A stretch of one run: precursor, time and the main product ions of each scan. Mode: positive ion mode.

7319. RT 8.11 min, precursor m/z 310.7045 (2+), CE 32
84.0810/78
110.0713/90
284.1718/24
292.6932/68
293.1954/21
296.9170/28
301.2143/21
301.6981/62
310.7054/100
428.2937/20

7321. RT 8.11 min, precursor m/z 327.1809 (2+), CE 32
110.0716/21
272.1706/24
272.6686/13
281.1760/15
295.1732/35
295.6734/19
304.1777/69
304.6786/24
318.1777/18
327.1825/100

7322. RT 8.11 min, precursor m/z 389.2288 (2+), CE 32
84.0813/14
86.0967/14
88.0391/31
120.0813/100
129.1027/36
136.0755/63
165.1027/15
247.1077/96
275.1028/26
276.1351/17

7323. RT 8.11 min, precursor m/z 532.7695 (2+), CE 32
74.0601/27
84.0444/38
84.0809/38
86.0964/30
110.0715/72
129.1030/16
136.0758/53
468.7216/17
523.7647/24
532.7687/100

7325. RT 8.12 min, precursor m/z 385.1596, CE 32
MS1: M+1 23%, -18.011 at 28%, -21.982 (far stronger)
97.8725/8
349.1429/10
351.0727/9
367.1484/34
385.1549/100

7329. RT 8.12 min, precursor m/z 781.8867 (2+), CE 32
110.0716/100
120.0812/42
129.1025/36
136.0758/29
195.0871/21
770.6089/10
772.6199/10
777.1237/12
777.3802/12
781.8798/21

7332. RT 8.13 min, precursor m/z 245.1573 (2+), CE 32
70.0652/46
120.0809/42
183.9135/100
199.9440/42
201.9225/32
213.9583/32
217.9555/58
218.8675/43
220.8844/36
236.1513/64

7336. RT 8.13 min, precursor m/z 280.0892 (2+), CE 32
84.0446/45
86.0964/21
107.0483/9
136.0764/30
206.0696/16
224.5728/14
247.1084/23
280.0888/100
286.0587/12
289.0954/16

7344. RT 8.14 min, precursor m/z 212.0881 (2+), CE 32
127.9557/59
145.9675/100
159.9814/83
163.9777/40
166.0865/40
177.9932/57
181.0889/37
181.9180/41
194.0802/42
195.0767/54

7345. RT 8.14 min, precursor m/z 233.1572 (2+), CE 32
131.0858/20
153.1025/100
153.6038/15
167.0998/35
173.0489/33
175.1191/23
201.0470/53
219.0233/30
224.1522/25
233.1601/35

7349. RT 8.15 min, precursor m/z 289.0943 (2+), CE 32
50.2000/18
84.0447/22
122.9467/22
183.1160/21
242.9279/27
271.1690/73
280.0923/100
280.1503/24
280.5911/26
521.0247/20

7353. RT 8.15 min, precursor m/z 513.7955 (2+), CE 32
81.0694/18
84.0810/25
86.0965/41
108.0807/32
110.0715/61
129.1027/36
136.0749/31
398.1961/100
496.2703/26
513.8013/58

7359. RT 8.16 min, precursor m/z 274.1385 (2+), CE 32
85.0284/100
121.0284/8
167.0344/11
183.9121/7
215.1262/26
259.9041/10
260.9018/7
274.1373/11
525.2937/28
526.2802/6

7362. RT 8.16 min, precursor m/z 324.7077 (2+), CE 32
70.0655/16
110.0715/24
147.5877/15
175.1201/15
292.6980/24
306.6962/69
307.1990/26
315.7019/100
316.2038/34
324.7075/72

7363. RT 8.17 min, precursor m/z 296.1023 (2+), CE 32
84.0439/25
86.0964/14
136.0756/21
195.8755/13
247.1051/12
280.0892/100
280.5917/24
281.9115/20
289.0960/15
299.0633/16

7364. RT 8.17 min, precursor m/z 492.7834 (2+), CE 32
84.0801/26
86.0963/39
88.0390/19
110.0714/77
129.1024/33
201.1230/100
302.8174/14
475.2764/25
580.3411/19
580.6741/14

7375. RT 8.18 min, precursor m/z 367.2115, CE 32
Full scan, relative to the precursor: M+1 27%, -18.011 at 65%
81.0696/19
93.0697/18
110.0714/19
145.1016/19
159.1169/17
285.1849/20
302.7717/23
313.1817/33
331.1949/20
367.2080/100

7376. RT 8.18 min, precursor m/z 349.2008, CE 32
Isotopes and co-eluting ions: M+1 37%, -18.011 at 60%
86.0967/56
117.0701/39
295.1747/54
302.7509/37
302.8182/42
313.1843/68
331.1896/100

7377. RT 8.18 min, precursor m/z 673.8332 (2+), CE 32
129.1024/41
136.0758/30
227.0665/23
243.1421/24
356.1086/53
441.1982/32
469.1937/100
582.2772/56
666.3204/66
765.3887/36

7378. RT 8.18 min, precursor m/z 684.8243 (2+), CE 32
102.0550/6
130.0501/5
227.0659/4
356.1089/8
469.1941/8
676.3114/5
684.8258/100
688.3017/9
787.3726/10
900.4543/6

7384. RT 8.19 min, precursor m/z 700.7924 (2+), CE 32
101.0710/46
110.0716/69
132.1021/39
201.1239/100
649.2805/56
649.7827/36
700.7957/42
851.7883/87
852.1251/89
852.4617/59

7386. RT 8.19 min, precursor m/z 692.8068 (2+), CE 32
110.0716/13
120.0807/15
129.1024/7
136.0768/6
233.1649/8
620.2669/7
628.7773/6
684.2946/14
692.8157/100
909.4512/10

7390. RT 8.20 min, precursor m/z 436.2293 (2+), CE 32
84.0805/34
86.0963/100
98.0965/69
112.1115/33
158.0457/43
197.1632/45
302.7717/30
313.1091/33
314.1117/37
426.8222/41

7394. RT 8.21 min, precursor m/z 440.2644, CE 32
67.0093/5
72.0566/6
81.0709/7
84.0830/5
86.0967/7
110.0731/12
324.1887/16
440.2658/100

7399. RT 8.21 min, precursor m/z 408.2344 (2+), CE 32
84.0445/21
86.0965/100
101.0710/12
132.1021/31
171.1130/6
245.1864/6
286.1456/6
336.2523/8
337.2568/8
571.2834/7

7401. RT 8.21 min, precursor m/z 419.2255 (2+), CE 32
86.0965/100
132.1020/10
171.1128/10
339.6817/7
419.2257/7
498.1935/7
565.2709/6
593.2679/7
667.3389/9
724.3607/22

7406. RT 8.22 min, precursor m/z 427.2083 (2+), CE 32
86.0965/29
227.0926/17
291.1215/20
291.6158/11
305.1189/20
314.1240/36
347.6637/18
370.6663/52
371.1674/13
427.2087/100

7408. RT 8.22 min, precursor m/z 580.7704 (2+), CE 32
120.0812/100
249.1248/12
267.1341/27
369.1689/19
411.7157/15
640.2782/59
641.2791/13
684.2626/13
822.4193/14
850.4180/33

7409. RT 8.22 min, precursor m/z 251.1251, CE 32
84.9599/8
98.9841/13
174.9542/13
188.9702/56
192.9652/11
202.9861/8
206.9794/100
218.9805/42
220.9972/10
236.9922/66

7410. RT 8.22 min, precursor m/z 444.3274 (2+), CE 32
84.0810/27
112.1124/64
329.0805/35
412.1188/100
426.3224/24
428.1331/33
430.1285/78
435.3238/100
435.8150/41
444.3227/35

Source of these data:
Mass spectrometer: Thermo Q Exactive HF-X Orbitrap
Study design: Pilot study testing the feasibility of untargeted metabolomics on human seminal plasma from a cohort on environmental effects on sperm and development. Samples are grouped by semen quality and live birth outcome, alongside NIST plasma reference material and pooled QC samples.
Run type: pooled QC
Run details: material: Seminal plasma; chromatography: Reversed phase; Acquity UPLC HSS T3 C18 (100 x 2.1mm, 1.8um)
Title: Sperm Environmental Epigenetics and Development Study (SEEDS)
